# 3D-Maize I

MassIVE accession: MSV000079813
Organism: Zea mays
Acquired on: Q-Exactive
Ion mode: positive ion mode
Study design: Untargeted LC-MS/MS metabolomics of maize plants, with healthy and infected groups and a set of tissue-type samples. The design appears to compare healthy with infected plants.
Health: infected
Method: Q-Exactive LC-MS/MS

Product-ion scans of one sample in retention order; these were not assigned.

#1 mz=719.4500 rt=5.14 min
(81.0710 27); (86.0976 28); (89.0606 39); (95.0867 47); (107.0865 23); (109.1023 23); (184.0733 553); (189.0909 24); (204.1123 205); (243.1359 148); (247.1344 79); (301.1825 76); (397.2377 39); (423.2581 52); (491.2831 23); (507.3174 55); (523.3109 50); (549.4985 65); (719.4495 999)

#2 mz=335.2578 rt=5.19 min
(79.0549 300); (81.0704 921); (91.0557 142); (93.0704 487); (95.0860 999); (105.0703 183); (107.0859 399); (109.1015 518); (119.0858 258); (121.1013 440); (123.1172 217); (131.0870 138); (133.1012 225); (135.1168 342); (145.1012 158); (147.1170 203); (149.1345 208); (159.1189 141); (161.1326 176); (173.1329 170); (243.2146 143); (261.2215 180)

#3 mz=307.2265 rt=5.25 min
(79.0549 358); (81.0705 723); (89.0602 988); (91.0547 406); (93.0704 871); (95.0496 489); (95.0860 798); (105.0703 706); (107.0859 646); (109.1015 500); (111.0443 964); (119.0857 742); (121.1014 999); (123.0806 341); (131.0856 483); (133.1012 626); (145.1011 683); (147.1169 391); (151.0985 820); (159.1168 564); (173.1351 349); (275.2004 511)

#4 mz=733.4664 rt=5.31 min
(137.0591 62); (177.0914 34); (184.0734 214); (189.0914 32); (191.1070 36); (204.1121 213); (243.1394 44); (247.1308 63); (301.1768 208); (302.1815 47); (327.1981 31); (367.2306 37); (397.2421 45); (409.2430 44); (421.2310 50); (423.2594 45); (477.3069 36); (491.3239 40); (521.3234 90); (522.3291 51); (537.3169 61); (733.4652 999)

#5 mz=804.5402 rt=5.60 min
(86.0970 152); (124.9999 54); (146.9817 106); (184.0733 999); (185.0768 58); (804.5406 68)

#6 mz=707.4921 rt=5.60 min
(86.0969 11); (95.0861 8); (125.0015 8); (134.9836 23); (184.0733 162); (185.0769 9); (595.4697 19); (596.4715 7); (597.4875 8); (707.4913 999)

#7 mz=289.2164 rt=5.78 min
(81.0706 137); (85.0654 999); (93.0704 151); (95.0871 232); (99.0809 236); (107.0860 130); (109.1015 130); (119.0858 395); (125.0963 257); (131.0858 166); (133.1013 217); (151.1118 632); (157.1012 287); (159.1168 180); (171.1169 144); (173.1325 431); (183.1170 398); (197.1327 150); (199.1481 132); (201.1303 134); (239.1834 213); (257.1895 153)

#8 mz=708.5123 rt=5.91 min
(327.0776 140); (383.1404 351); (384.1442 104); (439.2031 608); (440.2064 224); (495.2657 999); (496.2691 395); (497.2724 51); (551.3282 489); (552.3317 221); (607.3910 519); (608.3940 275); (609.3979 53); (663.4532 410); (664.4566 251); (665.4611 46)

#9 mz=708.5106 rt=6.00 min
(327.0775 105); (383.1404 295); (384.1437 84); (439.2028 576); (440.2061 201); (495.2654 999); (496.2689 431); (497.2718 64); (551.3280 526); (552.3314 275); (553.3337 49); (607.3907 588); (608.3940 332); (609.3975 72); (663.4528 455); (664.4565 292); (665.4595 70)

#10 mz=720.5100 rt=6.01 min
(81.0711 82); (89.0610 89); (95.0870 54); (184.0748 83); (327.0825 63); (383.1469 238); (439.2046 445); (440.2107 58); (495.2658 999); (496.2762 90); (504.4074 183); (505.4086 59); (529.0091 58); (551.3286 411); (607.3945 535); (663.4557 376)

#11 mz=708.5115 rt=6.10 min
(327.0778 99); (383.1403 286); (384.1438 86); (439.2031 537); (440.2064 189); (495.2657 999); (496.2689 374); (497.2713 46); (551.3282 579); (552.3318 267); (607.3911 619); (608.3942 349); (609.3983 63); (663.4533 504); (664.4565 308); (665.4596 64)

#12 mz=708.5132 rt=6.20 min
(87.0448 87); (95.0870 52); (109.1023 46); (134.9821 101); (327.0784 119); (383.1410 279); (384.1519 68); (439.2032 469); (440.2060 184); (495.1993 45); (495.2660 999); (496.2695 402); (497.2807 42); (551.3290 536); (552.3323 273); (595.4846 47); (597.4949 51); (607.3914 542); (608.3943 262); (663.4526 380); (664.4583 236); (665.4720 43)

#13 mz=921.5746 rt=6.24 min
(100.1135 90); (145.1715 85); (149.0835 125); (191.1197 51); (450.2107 88); (483.2394 67); (497.2539 999); (498.2666 292); (555.2656 126); (570.2928 210); (581.2356 571); (582.2578 314); (583.2676 254); (643.2874 352); (644.2869 94); (692.2444 61); (797.3607 67); (903.5659 76); (921.5844 89)

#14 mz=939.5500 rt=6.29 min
(165.1162 92); (497.1840 168); (498.1951 94); (556.1954 999); (557.1981 543); (558.2098 106); (569.2143 41); (629.2253 954); (630.2260 392); (631.2393 126)

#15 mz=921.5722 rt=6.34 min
(450.2036 157); (482.2398 109); (497.2546 954); (498.2585 373); (522.2242 156); (523.2427 118); (549.2144 186); (550.2193 151); (554.2627 124); (555.2615 164); (570.2856 214); (571.2978 135); (581.2388 999); (582.2443 698); (583.2504 290); (599.2697 269); (600.2695 133); (625.2664 187); (626.2784 112); (642.2669 227); (643.2751 387); (921.5741 239)

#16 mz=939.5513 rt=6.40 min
(497.1910 159); (498.1859 88); (556.1954 999); (557.1972 539); (558.1971 150); (629.2234 694); (630.2271 427); (631.2263 135)

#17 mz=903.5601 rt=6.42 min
(85.0774 49); (409.2054 49); (450.2131 110); (451.2161 54); (481.2291 53); (522.2334 66); (523.2369 54); (549.2245 177); (551.2370 126); (554.2636 71); (555.2664 132); (565.2527 55); (581.2383 999); (582.2449 706); (583.2563 426); (584.2637 64); (593.2471 53); (624.2759 43); (625.2636 284); (626.2823 120); (860.5618 110); (861.5610 99)

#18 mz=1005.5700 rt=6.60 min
(81.0712 44); (95.0869 52); (97.0296 57); (105.0017 51); (268.7740 53); (313.1864 250); (427.3041 46); (519.3004 66); (553.4019 228); (554.3987 79); (570.8063 56); (659.3688 93); (681.3580 99); (839.6740 55); (937.5853 999); (938.5861 809); (939.6122 73)

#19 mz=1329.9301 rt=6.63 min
(81.0710 47); (95.0872 45); (262.2540 363); (263.2597 53); (313.1870 52); (519.2917 339); (520.3073 202); (521.3128 166); (553.3976 59); (797.5197 332); (798.5221 546); (799.5305 999); (800.5344 430); (801.5573 45)

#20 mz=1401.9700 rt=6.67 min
(459.2251 72); (460.2330 69); (533.2549 999); (534.2578 298); (592.2681 354); (593.2751 917); (594.2797 269); (871.5736 750); (872.5751 403)

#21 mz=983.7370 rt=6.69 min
(187.0367 120); (313.1805 731); (314.1843 124); (453.3320 77); (553.3898 999); (554.3923 362); (555.3905 48)

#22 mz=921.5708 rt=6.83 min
(409.2127 63); (482.2344 75); (497.2565 938); (498.2561 390); (522.2335 89); (539.2505 77); (549.2247 207); (550.2305 199); (553.2303 90); (554.2521 78); (555.2668 171); (570.2921 185); (571.3019 80); (581.2381 999); (582.2443 722); (583.2620 277); (599.1730 78); (599.2650 279); (625.2767 179); (642.2798 216); (643.2747 346); (644.2820 68)

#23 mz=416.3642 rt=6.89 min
(150.0675 215); (151.0753 999); (152.0792 142); (164.0832 40); (177.0910 72); (191.1065 287); (192.1099 46); (416.3646 637)

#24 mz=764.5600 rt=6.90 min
(95.0861 44); (151.0751 42); (176.9928 52); (195.0029 999); (593.4526 130); (594.4561 47); (764.5637 563)

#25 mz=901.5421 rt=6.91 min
(535.2331 152); (536.2443 87); (549.2231 107); (563.2280 851); (564.2310 390); (565.2513 113); (581.2394 382); (582.2606 83); (591.2630 150); (595.2677 131); (605.2495 41); (622.2422 392); (623.2484 999); (624.2537 329); (625.2622 178); (869.5735 99)

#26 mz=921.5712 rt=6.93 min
(409.2081 70); (450.2122 126); (497.2545 999); (498.2592 399); (522.2371 71); (549.2272 179); (551.2314 63); (555.2631 90); (569.2195 102); (570.2906 207); (581.2385 740); (582.2443 698); (583.2644 194); (599.2673 241); (600.2711 145); (601.2747 63); (625.2656 253); (626.2750 121); (642.2794 206); (643.2733 386); (644.2888 204); (921.5602 275)

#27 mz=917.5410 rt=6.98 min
(489.1938 49); (533.2167 132); (551.2387 84); (561.2127 261); (562.2174 132); (579.2231 999); (580.2244 382); (593.2372 160); (621.2343 314); (622.2393 174); (638.2373 171); (639.2441 733); (640.2473 320); (641.2695 100); (899.5538 85)

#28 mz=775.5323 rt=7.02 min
(81.0713 59); (83.0867 24); (85.0296 27); (89.0609 19); (91.0403 48); (95.0870 63); (97.0296 32); (109.1026 23); (121.1023 48); (127.0401 20); (135.1186 21); (184.0733 108); (195.0223 16); (243.0861 22); (277.1823 15); (281.2522 71); (497.3093 122); (498.3230 47); (519.2906 242); (520.3060 77); (743.2490 17); (775.5313 999)

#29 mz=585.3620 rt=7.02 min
(199.1358 59); (295.1751 54); (311.2993 60); (312.1731 81); (313.1805 999); (314.1839 171); (345.1134 52); (345.1526 946); (346.1554 166); (347.1563 62); (585.3622 173)

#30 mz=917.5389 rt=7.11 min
(533.2267 63); (551.2352 57); (552.2405 47); (561.2123 258); (562.2128 110); (579.2233 999); (580.2263 421); (581.2460 62); (593.2416 94); (621.2365 161); (622.2491 59); (638.2360 119); (639.2443 544); (640.2475 289); (641.2709 58)

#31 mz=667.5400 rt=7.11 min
(81.0708 8); (92.8639 7); (95.0868 13); (109.1025 7); (123.1258 7); (255.2347 16); (259.2682 9); (283.2633 132); (284.2711 16); (311.2948 99); (312.3032 9); (415.8785 8); (667.5365 999)

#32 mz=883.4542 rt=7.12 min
(198.9671 63); (270.9865 246); (289.0000 40); (323.1957 126); (329.0280 378); (519.2487 97); (547.2344 878); (579.2644 132); (593.2849 38); (605.2363 648); (606.2430 389); (607.2532 668); (883.4598 999)

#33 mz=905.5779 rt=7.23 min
(493.2316 50); (525.2355 67); (535.2390 41); (553.2217 857); (554.2369 171); (567.2595 729); (568.2626 318); (581.2491 53); (582.2563 132); (583.2576 175); (595.2627 50); (626.2756 492); (627.2803 999); (628.2896 341); (629.2449 56); (839.5073 65); (905.5724 656)

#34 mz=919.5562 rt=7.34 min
(225.1413 56); (239.1570 42); (267.1490 693); (268.1565 119); (270.1387 53); (285.1635 46); (571.2603 47); (581.2542 115); (597.2457 110); (598.2389 180); (599.2599 125); (609.2375 174); (623.2596 139); (641.2598 999); (642.2610 474); (643.2752 54)

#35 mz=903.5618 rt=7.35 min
(409.2011 92); (450.2036 130); (459.2163 138); (473.2343 280); (474.2374 123); (487.2502 103); (515.2443 241); (549.2109 221); (550.2186 196); (565.2446 237); (566.2456 110); (575.2652 535); (576.2678 227); (581.2390 999); (582.2441 630); (583.2528 218); (624.2575 207); (625.2645 319); (626.2693 115); (661.3016 314); (662.3038 144); (903.5532 209)

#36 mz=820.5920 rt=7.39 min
(87.0448 29); (184.0740 31); (249.0820 30); (703.9250 33); (820.5909 999)

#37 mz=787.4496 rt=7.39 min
(81.0713 49); (86.0979 118); (95.0867 47); (184.0733 873); (185.0801 84); (198.9743 999); (216.9882 47); (262.2529 103); (280.2635 87); (608.5627 184); (626.5821 53); (787.4482 374)

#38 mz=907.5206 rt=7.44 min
(441.1920 51); (468.1764 65); (469.1853 55); (495.1659 425); (496.1689 398); (497.1682 214); (541.2094 192); (542.2122 96); (553.2225 239); (554.2264 107); (569.2033 992); (570.2056 510); (571.2054 170); (596.1901 60); (597.1970 191); (598.1996 97); (601.2401 41); (628.2167 780); (629.2205 999); (630.2204 539); (631.2217 97)

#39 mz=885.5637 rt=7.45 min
(270.9898 59); (329.0282 84); (475.2201 66); (519.2403 98); (533.2574 122); (534.2650 56); (547.2339 999); (548.2369 415); (549.2572 53); (579.2599 134); (580.2709 48); (593.2755 131); (594.2904 48); (605.2358 83); (606.2458 166); (607.2545 958); (608.2579 486); (609.2705 79); (857.5638 51); (858.5826 50); (867.5666 58)

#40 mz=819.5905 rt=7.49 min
(158.1198 50); (214.0861 56); (288.1182 55); (363.1996 345); (412.3008 69); (431.2643 293); (432.2628 98); (499.3277 210); (719.5033 63); (801.5754 470); (802.5843 503); (803.6046 79); (807.8146 63); (819.5872 999)

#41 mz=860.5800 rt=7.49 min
(95.0871 44); (375.2500 69); (482.3163 43); (635.4639 307); (636.4713 109); (792.5952 999); (793.5983 584); (794.6025 119)

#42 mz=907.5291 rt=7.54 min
(495.1660 143); (496.1685 140); (497.1668 102); (524.2274 49); (525.2275 146); (526.2376 53); (539.2433 138); (541.2169 58); (542.2150 41); (553.2209 999); (554.2250 416); (555.2476 49); (569.2040 291); (570.2055 197); (571.2171 57); (597.2034 100); (628.2176 340); (629.2269 627); (630.2254 290); (839.5109 49); (907.5327 138)

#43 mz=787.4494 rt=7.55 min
(86.0972 47); (176.9923 47); (184.0734 454); (185.0798 55); (198.9743 999); (216.9849 64); (787.4490 336)

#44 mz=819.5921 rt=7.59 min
(87.0452 44); (95.0867 53); (110.0720 45); (117.0927 56); (158.0824 52); (158.1193 44); (184.0762 69); (295.1353 231); (311.3006 50); (363.1987 60); (463.2893 93); (583.3872 51); (592.5106 94); (774.5851 298); (774.9733 51); (775.5968 55); (801.5829 372); (802.5982 240); (803.5992 82); (819.5978 999)

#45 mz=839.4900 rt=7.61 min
(329.0318 60); (353.2736 151); (375.2537 67); (579.2896 61); (583.2554 232); (584.2640 50); (613.4803 999); (614.4827 524); (615.4933 411); (839.4963 416)

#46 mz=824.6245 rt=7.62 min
(81.0711 13); (83.0863 12); (95.0866 12); (154.1161 11); (184.0756 20); (253.0569 13); (396.4438 12); (433.3601 12); (824.6219 999)

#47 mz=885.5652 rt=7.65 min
(270.9894 43); (329.0329 51); (475.2125 77); (519.2397 91); (547.2339 723); (548.2366 292); (549.2484 58); (579.2537 94); (580.2743 49); (605.2476 53); (606.2451 109); (607.2546 999); (608.2584 421); (609.2656 70)

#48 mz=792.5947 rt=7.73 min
(79.0554 8); (81.0713 17); (86.0981 39); (93.0711 8); (95.0871 31); (107.0871 7); (109.1028 7); (120.9676 7); (135.1179 7); (146.9840 70); (184.0764 152); (185.0788 16); (195.0062 44); (198.9776 76); (335.2649 22); (376.3241 6); (482.3184 27); (483.3215 8); (792.5954 999)

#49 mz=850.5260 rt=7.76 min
(81.0712 43); (86.0970 384); (146.9818 301); (167.9798 140); (184.0760 43); (185.9930 50); (439.2202 60); (461.2126 46); (504.2572 48); (598.4996 46); (667.4538 999); (668.4575 515); (669.4604 59); (781.5538 79); (782.4852 202); (782.6005 43); (783.4677 124); (784.4825 251); (791.4470 328); (792.4515 174); (850.5161 87)

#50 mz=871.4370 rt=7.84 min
(81.0713 113); (95.0870 133); (198.9718 294); (230.9989 75); (262.9310 207); (280.9426 132); (298.9524 280); (313.2732 642); (314.2825 88); (331.1416 106); (333.1506 999); (334.1539 184); (335.2581 329); (336.9735 110); (354.9849 181); (372.9880 383); (407.1960 107); (611.2184 249); (612.2318 95); (615.1953 142); (633.2000 133); (634.2179 83)

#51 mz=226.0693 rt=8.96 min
(86.0616 106); (90.9772 400); (158.0812 999); (159.0865 104); (160.0990 51); (163.9426 135); (165.0441 112); (170.0822 72); (181.9532 105); (184.9722 126); (186.9578 51); (203.9406 113); (208.0639 158)
